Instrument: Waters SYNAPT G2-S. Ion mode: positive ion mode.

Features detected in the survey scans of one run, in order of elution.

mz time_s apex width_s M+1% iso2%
161.097 364 1.5e3 54 - -
193.087 364 1.3e3 42 - -
503.222 364 6.3e2 50 - -
269.190 367 2.1e3 37 - -
131.086 367 2.1e3 54 - -
105.071 367 1.8e3 66 - -
263.127 367 1.6e3 37 - -
128.063 367 1.4e3 49 - -
233.154 367 1.3e3 75 - -
133.065 367 1.3e3 63 - -
161.060 367 1.2e3 29 - -
141.071 367 1.1e3 95 - -
143.086 367 1.0e3 70 - -
159.118 372 2.4e3 61 - -
221.154 372 2.4e3 49 - -
427.193 372 2.0e3 41 - -
109.102 372 1.8e3 53 - -
303.158 372 1.8e3 25 - -
223.169 372 1.7e3 41 - -
203.144 372 1.5e3 58 - -
429.173 372 1.5e3 33 - -
479.189 372 1.5e3 46 - -
157.102 372 1.3e3 83 - -
185.133 372 1.2e3 66 - -
187.149 372 1.2e3 71 - -
301.181 372 1.1e3 58 - -
399.199 372 8.7e2 33 - -
189.128 372 7.8e2 82 - -
317.137 376 2.5e3 33 - -
167.107 376 2.3e3 34 - -
239.165 376 2.2e3 25 - -
383.204 376 2.0e3 37 - -
451.159 376 1.7e3 34 - -
323.148 376 1.6e3 34 - -
381.189 376 1.6e3 37 - -
259.132 376 1.5e3 37 - -
527.246 376 1.5e3 41 - -
130.051 376 1.4e3 54 - -
291.157 376 1.3e3 63 - -
118.066 376 1.3e3 86 - -
171.117 376 1.1e3 66 - -
525.230 376 1.1e3 33 - -
197.133 376 9.3e2 41 - -
191.144 376 9.1e2 49 - -
509.158 376 8.7e2 32 - -
175.076 376 7.8e2 46 - -
153.070 376 7.4e2 46 - -
152.986 376 6.9e2 62 - -
281.173 379 2.5e3 63 - -
313.161 379 1.9e3 20 - -
137.061 379 1.4e3 46 - -
311.183 379 1.3e3 54 - -
233.080 379 8.1e2 37 - -
243.138 379 8.1e2 25 - -
215.144 379 7.6e2 51 - -
249.149 384 2.0e3 13 - -
145.102 384 1.9e3 54 - -
283.152 384 1.7e3 20 - -
231.138 384 1.7e3 41 - -
441.173 384 1.6e3 29 - -
275.201 384 1.4e3 54 - -
129.070 384 1.0e3 46 - -
463.199 384 8.9e2 20 - -
231.175 384 8.9e2 50 - -
251.163 384 8.7e2 58 - -
397.184 388 2.3e3 20 - -
395.205 388 2.1e3 29 - -
377.194 388 1.7e3 61 - -
307.152 388 1.5e3 70 - -
265.142 388 1.3e3 66 - -
305.137 388 1.1e3 29 - -
173.097 388 1.1e3 83 - -
495.220 388 1.0e3 41 - -
335.220 388 8.9e2 81 - -
333.206 388 8.4e2 46 - -
437.180 393 2.3e3 58 36 -
531.220 393 1.8e3 34 - -
333.168 393 1.7e3 49 - -
163.112 393 1.4e3 37 - -
247.170 393 1.3e3 81 - -
435.237 393 6.7e2 37 - -
245.153 396 2.4e3 37 - -
263.164 396 2.3e3 46 - -
203.180 396 2.2e3 13 - -
455.191 396 1.8e3 29 - -
433.183 396 1.7e3 17 - -
193.123 396 1.7e3 29 - -
411.199 396 1.7e3 20 - -
217.032 396 1.6e3 54 - -
307.189 396 1.5e3 37 - -
349.162 396 1.3e3 49 - -
267.090 396 1.3e3 29 - -
291.195 396 1.1e3 54 - -
199.149 396 9.6e2 54 - -
438.217 396 7.6e2 20 - -
303.196 396 6.4e2 66 - -
481.204 401 2.2e3 63 - -
147.117 401 2.0e3 49 - -
443.189 401 1.8e3 25 - -
267.123 401 1.4e3 41 - -
